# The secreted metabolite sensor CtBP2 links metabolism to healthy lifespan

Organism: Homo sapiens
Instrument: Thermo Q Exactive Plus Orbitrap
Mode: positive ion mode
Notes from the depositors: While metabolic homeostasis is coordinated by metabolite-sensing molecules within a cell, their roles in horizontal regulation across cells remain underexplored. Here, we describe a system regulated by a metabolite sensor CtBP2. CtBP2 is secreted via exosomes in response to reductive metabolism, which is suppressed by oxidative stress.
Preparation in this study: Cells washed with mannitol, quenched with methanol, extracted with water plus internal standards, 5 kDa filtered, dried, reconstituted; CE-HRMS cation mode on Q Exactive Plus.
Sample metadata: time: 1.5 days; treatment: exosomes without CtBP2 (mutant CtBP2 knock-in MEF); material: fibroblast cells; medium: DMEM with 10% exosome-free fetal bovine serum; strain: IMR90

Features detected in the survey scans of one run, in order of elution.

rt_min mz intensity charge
4.57 167.982 2.3e4 -
4.58 162.958 7.9e4 -
4.58 176.973 6.2e4 -
4.58 172.978 5.4e4 1
4.58 140.952 3.7e4 -
4.58 178.970 2.9e4 -
4.60 138.030 1.3e5 -
4.60 120.020 1.2e5 1
4.60 86.993 1.2e5 -
4.60 132.998 1.2e5 1
4.60 122.924 8.3e4 -
4.60 101.008 8.1e4 1
4.60 132.958 7.4e4 -
4.60 133.034 6.3e4 1
4.60 68.982 3.2e4 -
4.60 87.092 3.1e4 -
4.60 118.942 2.2e4 -
4.60 128.019 2.2e4 1
4.60 90.948 2.1e4 -
4.60 164.948 2.1e4 -
4.60 147.014 2.0e4 -
4.60 166.986 2.0e4 -
4.60 120.022 2.0e4 -
4.60 114.987 2.0e4 -
4.60 131.019 1.9e4 -
4.60 146.030 1.8e4 -
4.60 88.990 1.7e4 -
4.60 148.973 1.7e4 -
4.60 191.972 1.7e4 -
4.60 138.032 1.6e4 -
4.60 122.974 1.5e4 -
4.60 106.964 1.5e4 -
4.60 148.976 1.2e4 -
4.60 156.042 6.1e4 -
4.60 73.330 2.2e4 -
4.60 243.099 1.8e4 -
4.60 239.068 1.7e4 -
4.60 227.068 1.7e4 1
4.60 253.083 1.6e4 -
4.60 213.052 1.5e4 -
4.60 197.057 1.2e4 -
4.61 170.980 2.2e4 -
4.61 184.995 1.5e4 -
4.65 142.589 2.8e4 -
4.65 167.013 2.7e4 -
4.67 169.097 6.1e4 -
4.67 189.134 2.2e4 -
4.68 156.592 1.6e4 -
4.70 132.958 2.0e4 -
4.71 161.128 6.3e4 -
4.71 113.060 1.2e4 -
4.73 103.075 1.3e4 -
4.73 144.102 1.4e5 1
4.73 84.081 6.2e4 -
4.73 81.068 4.0e4 -
4.73 147.071 2.5e4 -
4.73 162.125 2.3e4 -
4.73 101.107 1.9e4 -
4.74 137.029 5.7e4 1
4.74 163.144 3.7e4 -
4.74 167.013 2.9e4 -
4.74 156.592 2.4e4 2
4.74 131.154 1.8e4 -
4.76 151.045 1.2e5 1
4.76 123.014 1.0e5 1
4.76 151.009 7.9e4 1
4.76 165.024 6.7e4 1
4.76 149.029 4.4e4 1
4.76 138.030 4.2e4 -
4.76 105.003 3.9e4 1
4.76 156.042 3.1e4 -
4.76 661.982 2.8e4 -
4.76 120.020 1.6e4 -
4.76 227.068 1.3e4 -
4.77 147.149 5.4e4 1
4.78 167.013 3.5e4 -
4.78 201.112 1.7e4 -
4.80 156.042 2.1e4 1
4.80 132.958 1.7e4 -
4.82 87.080 3.9e4 -
4.82 215.128 1.9e4 -
4.83 157.086 1.3e4 -
4.84 118.086 1.1e5 -
4.84 69.113 4.9e4 -
4.85 113.060 1.2e4 -
4.86 69.113 4.7e4 -
4.88 146.974 1.4e4 -
4.89 119.019 4.1e4 -
4.89 132.958 1.4e4 -
4.91 151.045 1.3e5 1
4.91 123.014 6.0e4 1
4.91 165.024 5.8e4 1
4.91 164.984 5.7e4 -
4.91 151.009 5.0e4 1
4.91 660.988 4.6e4 -
4.91 139.027 3.9e4 -
4.91 149.029 3.8e4 1
4.91 138.030 3.7e4 -
4.91 156.042 3.6e4 -
4.91 105.003 2.6e4 -
4.91 182.995 2.0e4 -
4.91 184.995 1.5e4 -
4.91 73.330 1.5e4 -
4.91 133.034 1.3e4 -
4.91 121.016 1.3e4 -
4.91 227.068 1.3e4 -
4.91 243.099 1.3e4 -
4.91 120.020 1.2e4 -
4.92 73.065 5.4e4 -
4.95 105.003 1.7e4 -
4.95 121.016 1.5e4 -
4.95 120.020 1.4e4 -
4.96 188.175 2.3e4 -
4.96 151.009 1.9e4 -
4.98 62.060 3.2e4 -
5.02 69.112 1.3e4 -
5.02 201.102 1.3e4 -
5.03 391.283 2.7e4 -
5.03 205.143 2.0e4 -
5.04 115.075 1.4e4 -
5.05 74.060 5.0e4 -
5.05 151.009 5.8e4 -
5.05 105.003 4.1e4 -
5.05 149.029 2.9e4 -
5.05 139.027 2.7e4 -
5.05 156.042 2.6e4 -
5.05 138.030 2.1e4 -
5.05 120.020 1.3e4 -
5.05 86.993 1.3e4 -
5.09 119.019 1.1e5 -
5.09 168.979 4.6e4 -
5.11 123.014 1.0e5 1
5.11 165.024 7.8e4 1
5.11 151.009 7.6e4 1
5.11 156.042 5.4e4 -
5.11 139.027 5.2e4 -
5.11 138.030 5.0e4 1
5.11 149.029 4.6e4 1
5.11 105.003 4.4e4 1
5.11 181.987 4.3e4 -
5.11 121.016 2.0e4 -
5.11 133.034 2.0e4 -
5.11 227.068 1.7e4 -
5.11 73.330 1.7e4 -
5.11 243.099 1.6e4 -
5.11 120.020 1.5e4 -
5.11 239.068 1.3e4 -
5.11 253.083 1.3e4 -
5.12 265.111 6.4e4 -
5.12 202.628 1.8e4 -
5.14 180.979 1.5e4 -
5.15 74.096 5.4e4 -
5.15 111.092 3.4e4 -
5.15 116.107 2.2e4 -
5.15 133.561 2.2e4 -
5.15 102.091 1.8e4 -
5.15 266.108 1.7e4 -
5.15 144.048 1.6e4 -
5.15 126.102 1.6e4 -
5.15 170.979 1.3e4 -
5.15 124.087 1.3e4 -
5.16 118.122 9.4e4 1
5.16 104.107 3.8e4 -
5.16 150.099 1.9e4 -
5.16 214.191 1.5e4 1
5.16 128.118 1.4e4 -
5.16 126.594 1.2e4 -
5.17 216.632 2.0e4 2
5.17 111.011 1.5e4 -
5.17 102.571 1.2e4 -
5.18 204.134 8.5e4 1
5.18 69.113 4.7e4 -
5.19 195.621 1.3e4 -
5.20 141.091 1.5e4 -
5.22 88.076 1.1e5 -
5.22 151.045 4.5e4 1
5.22 119.019 4.3e4 1
5.22 123.014 3.9e4 1
5.22 151.009 2.5e4 -
5.22 165.024 2.4e4 -
5.22 156.042 2.1e4 1
5.22 149.029 2.0e4 -
5.22 139.027 1.7e4 -
5.22 138.030 1.6e4 -
5.22 105.003 1.2e4 -
5.23 213.098 1.3e5 1
5.23 709.096 2.3e4 -
5.23 107.053 1.7e4 -
5.24 65.060 1.2e5 -
5.24 118.086 1.0e5 -
5.24 132.077 3.3e4 -
5.24 271.238 1.8e4 -
5.24 113.060 1.3e4 -
5.24 200.103 1.2e4 2
5.27 118.086 1.1e5 -
5.27 232.140 6.6e4 1
5.27 218.138 1.3e4 -
5.28 69.113 4.8e4 -
5.28 167.013 3.5e4 -
5.28 77.023 1.8e4 -
